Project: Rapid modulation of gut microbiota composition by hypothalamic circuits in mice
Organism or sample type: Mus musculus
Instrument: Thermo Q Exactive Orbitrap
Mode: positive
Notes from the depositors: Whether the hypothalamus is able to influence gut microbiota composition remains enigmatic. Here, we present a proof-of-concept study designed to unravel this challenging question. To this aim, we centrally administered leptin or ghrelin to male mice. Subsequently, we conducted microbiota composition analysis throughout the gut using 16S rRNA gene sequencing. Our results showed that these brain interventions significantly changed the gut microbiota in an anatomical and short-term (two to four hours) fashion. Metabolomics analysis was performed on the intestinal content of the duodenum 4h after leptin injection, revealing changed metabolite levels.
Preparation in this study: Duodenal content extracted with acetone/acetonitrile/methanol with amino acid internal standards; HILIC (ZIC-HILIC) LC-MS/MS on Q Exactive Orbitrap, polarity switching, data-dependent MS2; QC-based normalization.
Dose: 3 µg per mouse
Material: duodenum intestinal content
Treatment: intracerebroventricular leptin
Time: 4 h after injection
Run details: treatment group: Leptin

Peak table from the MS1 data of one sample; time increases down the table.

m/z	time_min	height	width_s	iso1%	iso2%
146.1539	5.23	3.9e5	13	-	-
67.0418	5.23	3.4e5	46	-	-
180.1381	5.23	2.2e5	46	-	-
434.2031	5.23	1.7e5	20	-	-
440.3365	5.23	1.6e5	16	-	-
243.1701	5.23	1.6e5	20	-	-
106.5878	5.23	1.6e5	13	-	-
663.3336	5.23	1.3e5	59	47	-
175.0712	5.23	1.2e5	19	-	-
242.0115	5.23	1.1e5	26	-	-
60.0794	5.23	9.1e4	10	-	-
300.3258	5.23	7.8e4	16	-	-
171.1127	5.23	6.2e4	29	-	-
145.1084	5.23	5.2e4	59	-	-
189.0693	5.23	4.4e4	26	-	-
196.1332	5.23	4.0e4	42	-	-
131.0814	5.23	3.9e4	49	-	-
149.0416	5.23	3.0e4	19	-	-
389.2569	5.23	2.8e4	55	-	-
184.1080	5.23	2.4e4	36	-	-
414.3573	5.29	1.6e6	16	27	5
130.1590	5.29	1.4e6	55	-	-
286.3100	5.29	6.5e5	16	19	-
85.0274	5.29	5.2e5	10	-	-
412.3418	5.29	4.9e5	16	27	-
60.0447	5.29	4.2e5	68	-	-
85.0258	5.29	2.3e5	19	-	-
106.0839	5.29	1.9e5	13	-	-
412.3059	5.29	1.3e5	10	-	-
438.3202	5.29	9.9e4	13	-	-
460.3777	5.29	6.4e4	26	-	-
86.0235	5.29	5.6e4	288	-	-
209.1383	5.29	4.6e4	52	-	-
164.1069	5.29	4.5e4	49	-	-
71.0848	5.29	3.5e4	19	-	-
166.0974	5.29	3.5e4	49	-	-
71.0838	5.29	3.4e4	16	-	-
158.1538	5.29	3.1e4	55	-	-
69.0448	5.29	3.1e4	49	-	-
410.2893	5.34	4.4e5	13	-	-
196.1695	5.34	4.1e5	13	-	-
420.3101	5.34	1.8e5	19	32	-
100.0840	5.34	1.6e5	16	-	-
284.2946	5.34	1.2e5	16	-	-
210.1235	5.34	1.1e5	16	-	-
85.0247	5.34	7.7e4	23	-	-
226.1647	5.34	4.9e4	104	-	-
112.0869	5.34	4.2e4	124	-	-
69.0683	5.34	4.0e4	16	-	-
108.0808	5.34	3.9e4	104	-	-
83.0835	5.34	3.9e4	16	-	-
83.0440	5.34	3.6e4	55	-	-
135.0790	5.34	2.8e4	108	-	-
83.0760	5.34	2.8e4	49	-	-
95.0851	5.34	2.6e4	72	-	-
394.2948	5.40	1.5e6	19	24	-
124.1121	5.40	4.5e5	16	-	-
384.3116	5.40	2.2e5	16	24	-
453.3437	5.40	2.0e5	19	21	-
319.2011	5.40	1.6e5	10	-	-
400.3772	5.40	8.6e4	13	-	-
137.1073	5.40	7.8e4	29	-	-
470.3693	5.40	4.6e4	16	-	-
163.1228	5.40	4.3e4	23	-	-
170.0924	5.40	3.2e4	55	-	-
151.0586	5.40	3.1e4	62	-	-
264.1263	5.40	3.0e4	16	-	-
99.0552	5.40	2.4e4	23	-	-
386.3260	5.45	1.6e6	16	22	3
180.1017	5.45	7.7e5	16	-	-
200.1644	5.45	7.5e5	26	11	-
85.0275	5.45	4.1e5	13	-	-
392.2790	5.45	2.2e5	23	25	-
400.3639	5.45	1.8e5	19	-	-
156.0589	5.45	9.3e4	19	-	-
170.1174	5.50	2.9e5	42	12	-
240.1955	5.50	2.3e5	13	-	-
470.3470	5.56	2.9e5	16	27	-
142.0862	5.56	2.6e5	16	-	-
102.1277	5.56	1.8e5	23	-	-
159.1239	5.56	1.2e5	16	-	-
111.0917	5.56	4.5e4	274	-	-
95.0633	5.56	4.4e4	65	-	-
128.1433	5.56	4.3e4	97	-	-
93.0762	5.56	4.2e4	13	-	-
175.1076	5.56	3.1e4	36	-	-
570.3236	5.56	3.1e4	13	-	-
226.1800	5.56	3.0e4	26	-	-
195.1491	5.56	2.6e4	23	-	-
74.0964	5.61	8.9e5	29	-	-
245.1857	5.61	3.0e5	13	-	-
358.2946	5.61	2.8e5	23	22	-
154.1225	5.61	2.5e5	16	-	-
533.3585	5.61	1.9e5	23	17	-
146.1645	5.61	1.2e5	13	-	-
333.1223	5.61	9.0e4	16	-	-
162.1025	5.61	7.9e4	16	-	-
472.2764	5.61	7.4e4	19	-	-
769.3630	5.61	4.0e4	39	-	-
97.0634	5.61	2.6e4	23	-	-
406.2949	5.61	2.4e4	26	-	-
480.2772	5.67	9.3e5	29	28	-
150.0912	5.67	8.8e5	13	-	-
498.2879	5.67	7.1e5	29	26	-
108.0681	5.67	4.9e5	23	-	-
87.0439	5.67	3.0e5	13	-	-
356.2790	5.67	2.8e5	23	21	-
536.3244	5.67	2.6e5	36	-	-
462.2660	5.67	9.6e4	36	-	-
123.0916	5.67	8.4e4	13	-	-
133.3295	5.67	7.8e4	23	-	-
219.0973	5.67	5.9e4	16	-	-
222.1487	5.67	5.1e4	108	-	-
92.0029	5.67	4.5e4	32	-	-
251.1850	5.67	3.9e4	32	-	-
143.1179	5.67	3.7e4	62	-	-
161.0920	5.67	3.2e4	62	-	-
498.3241	5.72	3.6e5	16	31	-
271.0921	5.72	1.3e5	13	-	-
158.1175	5.72	1.2e5	13	-	-
139.1117	5.72	1.0e5	10	-	-
402.3206	5.72	7.0e4	16	-	-
210.0915	5.72	4.2e4	52	-	-
126.0209	5.72	4.0e4	16	-	-
152.0584	5.72	3.0e4	92	-	-
102.1277	5.77	1.3e6	13	5	-
593.3326	5.77	2.0e5	13	37	-
190.0497	5.77	1.8e5	16	-	-
444.3318	5.77	1.3e5	26	-	-
86.0963	5.77	1.2e5	196	-	-
842.6250	5.77	1.1e5	13	45	-
150.0581	5.77	1.1e5	16	-	-
277.1578	5.77	7.5e4	13	-	-
228.1593	5.77	6.2e4	32	-	-
591.3168	5.77	5.5e4	13	-	-
550.3377	5.77	5.0e4	13	-	-
387.2235	5.77	4.4e4	23	-	-
400.3207	5.77	3.1e4	49	-	-
492.1860	5.83	4.5e5	13	-	-
206.0480	5.83	4.0e5	33	8	-
410.1044	5.83	3.1e5	13	-	-
519.3099	5.83	2.5e5	13	-	-
366.2634	5.83	1.7e5	42	28	-
442.3162	5.83	1.0e5	16	-	-
383.2285	5.83	9.5e4	20	-	-
251.0692	5.83	7.0e4	13	-	-
279.1701	5.83	6.4e4	20	-	-
145.0971	5.83	5.9e4	23	-	-
181.1334	5.83	5.8e4	82	-	-
141.0658	5.83	3.2e4	89	-	-
354.2633	5.83	3.2e4	20	-	-
468.2813	5.83	2.7e4	16	-	-
342.2634	5.88	1.1e6	16	21	-
548.3360	5.88	3.8e5	13	-	-
496.2721	5.88	3.3e5	13	-	-
264.1591	5.88	3.3e5	13	-	-
382.2581	5.88	2.4e5	16	29	-
438.3210	5.88	2.2e5	26	26	-
661.3184	5.88	8.6e4	13	-	-
260.1239	5.88	5.3e4	16	-	-
190.0974	5.94	1.3e5	13	-	-
330.2634	5.94	1.2e5	16	-	-
771.3808	5.94	1.0e5	20	-	-
783.5716	5.94	3.2e4	26	-	-
355.3395	5.94	2.8e4	33	-	-
208.1191	5.94	2.7e4	23	-	-
170.0963	5.94	2.7e4	49	-	-
529.2941	5.99	8.9e5	20	26	-
414.2846	5.99	2.7e5	16	30	-
416.3006	5.99	1.2e5	13	-	-
512.2670	5.99	1.1e5	13	-	-
130.1226	5.99	6.9e4	26	-	-
506.2780	6.04	1.1e6	13	-	-
137.0458	6.04	8.5e5	46	-	-
72.0808	6.04	5.2e5	49	-	-
174.1488	6.04	4.7e5	16	6	-
654.3811	6.04	4.6e5	16	34	-
340.2478	6.04	2.9e5	16	21	-
408.3103	6.04	2.7e5	16	21	-
442.3526	6.04	1.3e5	16	-	-
328.2478	6.04	1.2e5	16	-	-
414.3214	6.04	1.2e5	23	-	-
299.2325	6.04	1.2e5	20	-	-
718.5371	6.04	1.2e5	33	45	-
373.2735	6.04	7.8e4	10	-	-
436.3059	6.04	7.5e4	16	-	-
344.2547	6.04	5.5e4	23	-	-
168.0655	6.04	4.9e4	29	-	-
132.0768	6.04	3.7e4	29	-	-
123.0997	6.04	3.7e4	29	-	-
73.0761	6.04	3.3e4	62	-	-
209.1383	6.04	2.9e4	26	-	-
74.0965	6.10	1.1e6	33	-	-
412.3053	6.10	9.4e5	13	22	-
116.0706	6.10	9.0e5	33	-	-
156.1383	6.10	8.2e5	13	11	-
373.2077	6.10	2.9e5	13	-	-
456.2449	6.10	2.5e5	13	-	-
440.3368	6.10	2.5e5	23	29	-
176.1281	6.10	2.1e5	20	-	-
322.1757	6.10	2.0e5	13	-	-
182.9851	6.10	1.9e5	23	-	-
555.3136	6.10	1.8e5	13	-	-
130.1087	6.10	1.7e5	36	-	-
141.1134	6.10	1.5e5	20	-	-
398.2898	6.10	1.2e5	23	-	-
231.1701	6.10	1.2e5	13	-	-
106.0526	6.10	7.4e4	202	-	-
192.0689	6.10	6.0e4	16	-	-
69.0448	6.10	5.3e4	26	-	-
96.0443	6.10	5.1e4	20	-	-
130.0611	6.10	5.1e4	23	-	-
151.0965	6.10	5.1e4	33	-	-
484.2758	6.10	4.7e4	20	-	-
691.5085	6.10	3.9e4	23	-	-
89.0708	6.10	3.8e4	59	-	-
98.0964	6.10	3.6e4	23	-	-
160.0968	6.10	3.5e4	36	-	-
168.1382	6.10	3.5e4	39	-	-
159.1240	6.10	3.3e4	29	-	-
166.1226	6.10	2.7e4	13	-	-
200.1028	6.10	2.5e4	76	-	-
124.1121	6.10	2.5e4	13	-	-
154.0975	6.10	2.4e4	36	-	-
83.0577	6.15	5.4e5	23	-	-
410.2896	6.15	4.0e5	13	-	-
343.1973	6.15	1.4e5	13	-	-
300.2164	6.15	1.3e5	16	-	-
654.3456	6.15	1.3e5	13	-	-
444.3681	6.15	1.1e5	13	-	-
329.1815	6.15	9.5e4	20	-	-
786.5996	6.15	4.5e4	39	-	-
288.1552	6.15	4.4e4	20	-	-
538.2800	6.15	3.4e4	23	-	-
186.1488	6.15	3.4e4	52	-	-
143.1179	6.15	3.4e4	33	-	-
178.1226	6.15	3.3e4	29	-	-
126.0912	6.15	3.0e4	72	-	-
136.0757	6.15	2.9e4	65	-	-
72.0444	6.15	2.7e4	111	-	-
144.1747	6.15	2.7e4	36	-	-
138.0662	6.15	2.6e4	72	-	-
100.0505	6.15	2.6e4	43	-	-
130.1590	6.21	1.3e6	23	-	-
386.2897	6.21	1.0e6	16	21	-
60.0447	6.21	7.0e5	39	-	-
302.2322	6.21	3.5e5	13	-	-
312.2166	6.21	2.8e5	16	-	-
574.3134	6.21	2.3e5	13	-	-
124.0870	6.21	1.6e5	16	-	-
388.2689	6.21	1.3e5	13	-	-
370.2583	6.21	1.2e5	10	-	-
647.3358	6.21	9.6e4	10	-	-
103.9551	6.21	9.0e4	179	-	-
114.1277	6.21	8.5e4	23	-	-
696.4155	6.21	7.4e4	20	-	-
316.2228	6.21	3.8e4	29	-	-
663.3328	6.21	3.3e4	16	-	-
151.0865	6.21	3.3e4	85	-	-
414.2346	6.21	3.2e4	20	-	-
109.0760	6.21	2.8e4	52	-	-
326.3049	6.21	2.6e4	40	-	-
185.0919	6.21	2.4e4	43	-	-
480.2772	6.26	1.5e6	23	30	4
384.2740	6.26	9.7e5	13	21	-
761.3020	6.26	7.1e5	13	41	-
128.1069	6.26	4.1e5	10	-	-
83.0403	6.26	2.7e5	16	-	-
246.1082	6.26	1.2e5	13	-	-
222.1346	6.26	2.9e4	39	-	-
248.1313	6.32	1.1e5	13	-	-
233.1284	6.32	3.9e4	23	-	-
550.3514	6.32	3.2e4	16	-	-
328.3206	6.37	1.5e6	17	21	-
230.1749	6.37	7.7e5	13	-	-
74.0965	6.37	6.9e5	13	-	-
116.1070	6.37	3.7e5	20	-	-
476.3008	6.37	2.8e5	10	-	-
200.1644	6.37	2.5e5	20	14	-
213.1233	6.37	2.1e5	20	-	-
172.1331	6.37	1.8e5	13	-	-
536.3241	6.37	1.5e5	26	26	-
81.0469	6.37	1.4e5	36	-	-
137.0709	6.37	4.1e4	29	-	-
110.5218	6.37	3.6e4	30	-	-
170.0811	6.37	3.4e4	65	-	-
358.2584	6.43	9.8e5	10	-	-
218.1134	6.43	9.3e5	13	-	-
166.0723	6.43	7.8e5	13	-	-
274.2009	6.43	7.6e5	13	-	-
774.5425	6.43	6.6e5	13	43	-
454.3161	6.43	6.4e5	10	-	-
350.2069	6.43	5.2e5	13	16	-
363.1329	6.43	4.2e5	13	-	-
158.1539	6.43	3.7e5	17	-	-
142.0863	6.43	3.3e5	17	-	-
201.0869	6.43	3.2e5	13	-	-
83.0803	6.43	3.0e5	13	-	-
804.5895	6.43	1.9e5	13	-	-
450.2848	6.43	1.5e5	23	-	-
772.5262	6.43	1.0e5	23	-	-
356.2430	6.43	8.6e4	13	-	-
547.3408	6.43	7.9e4	13	-	-
149.1073	6.43	7.4e4	20	-	-
412.2688	6.43	5.6e4	13	-	-
227.1389	6.43	3.9e4	49	-	-
188.1282	6.43	3.5e4	23	-	-
87.0552	6.43	3.3e4	72	-	-
370.3547	6.43	2.5e4	27	-	-
123.0916	6.43	2.4e4	20	-	-
428.3003	6.48	1.2e6	13	-	-
298.2737	6.48	4.3e5	13	-	-
282.2787	6.48	3.7e5	13	-	-
224.0950	6.48	3.6e5	13	-	-
442.3521	6.48	2.4e5	13	-	-
142.1226	6.48	2.1e5	17	-	-
471.3538	6.48	1.2e5	10	-	-
762.5424	6.48	1.1e5	13	-	-
184.0638	6.48	1.1e5	13	-	-
416.3366	6.48	8.9e4	17	-	-
280.2631	6.48	6.4e4	20	-	-
60.0447	6.54	7.0e5	27	-	-
83.0577	6.54	6.7e5	36	-	-
790.5370	6.54	6.1e5	10	56	-
83.0576	6.54	5.6e5	56	-	-
402.2846	6.54	5.1e5	10	-	-
780.5890	6.54	4.8e5	17	48	-
83.0397	6.54	3.3e5	27	-	-
359.1921	6.54	1.9e5	13	-	-
398.2897	6.54	1.3e5	13	-	-
738.5420	6.54	1.1e5	13	-	-
806.6042	6.54	1.1e5	27	44	-
85.3930	6.54	5.5e4	17	-	-
766.5371	6.59	1.7e6	13	47	-
788.5208	6.59	1.3e5	10	-	-
83.0527	6.59	1.2e5	98	-	-
298.1141	6.65	3.3e5	10	-	-
782.6031	6.65	2.2e5	17	48	17
164.0738	6.65	1.9e5	17	-	-
400.2687	6.65	1.4e5	23	-	-
782.5673	6.65	1.3e5	13	-	-
738.5063	6.65	7.5e4	13	-	-
470.3839	6.65	6.8e4	13	-	-
700.5267	6.71	4.6e5	13	-	-
728.5579	6.71	2.3e5	13	55	-
217.1545	6.71	2.2e5	13	-	-
300.1991	6.71	1.9e5	13	-	-
302.3049	6.71	1.8e5	20	-	-
796.5831	6.71	1.7e5	17	59	-
876.5585	6.71	7.1e4	17	-	-
90.0913	6.76	1.7e6	13	-	-
102.0913	6.76	1.5e6	53	-	-
358.2694	6.76	7.1e5	10	-	-
442.3522	6.76	3.0e5	13	32	-
82.7266	6.76	2.2e5	10	-	-
702.5401	6.76	1.2e5	17	39	-
144.1382	6.76	1.2e5	20	-	-
416.3366	6.82	7.6e5	10	-	-
444.3681	6.82	6.5e5	10	-	-
440.3366	6.82	6.3e5	13	29	-
730.5363	6.82	2.2e5	13	-	-
730.5715	6.82	1.1e5	20	-	-
83.0400	6.87	4.9e5	43	-	-
533.3586	6.87	4.2e5	16	-	-
384.2736	6.87	2.9e5	10	-	-
386.2895	6.87	2.7e5	10	18	-
83.0577	6.93	1.3e6	39	5	-
480.2774	6.93	1.3e6	16	25	-
60.0446	6.93	1.0e6	13	-	-
462.2663	6.93	8.1e5	20	26	-
536.3251	6.93	6.5e5	20	26	-
772.5840	6.93	2.9e5	16	48	29
142.1222	6.93	2.5e5	13	-	-
133.3296	6.93	2.1e5	20	-	-
852.5579	6.93	9.7e4	26	-	-
226.6584	6.93	6.5e4	17	-	-
133.5803	6.93	6.3e4	17	-	-
166.0654	6.93	2.8e4	17	-	-
74.0964	6.98	1.6e6	10	11	-
358.2582	6.98	3.0e5	13	-	-
316.2115	6.98	2.9e5	16	-	-
392.2539	6.98	2.6e5	10	-	-
593.3332	6.98	1.1e5	13	-	-
880.5882	6.98	9.2e4	33	-	-
84.0843	6.98	3.1e4	26	-	-
219.1126	7.04	1.5e6	10	-	-
165.1021	7.04	7.4e5	26	-	-
130.1587	7.04	7.0e5	13	-	-
360.2738	7.04	6.0e5	13	-	-
74.0600	7.04	3.6e5	55	-	-
809.5789	7.04	2.6e5	10	-	-
244.1538	7.04	2.1e5	13	-	-
206.0844	7.04	1.9e5	19	-	-
501.2662	7.04	1.5e5	16	-	-
154.0610	7.04	1.3e5	23	-	-
70.0650	7.04	1.2e5	26	-	-
521.5118	7.04	5.7e4	59	-	-
238.1073	7.04	5.5e4	26	-	-
346.2218	7.09	1.5e6	13	-	-
60.0446	7.09	1.0e6	29	4	-
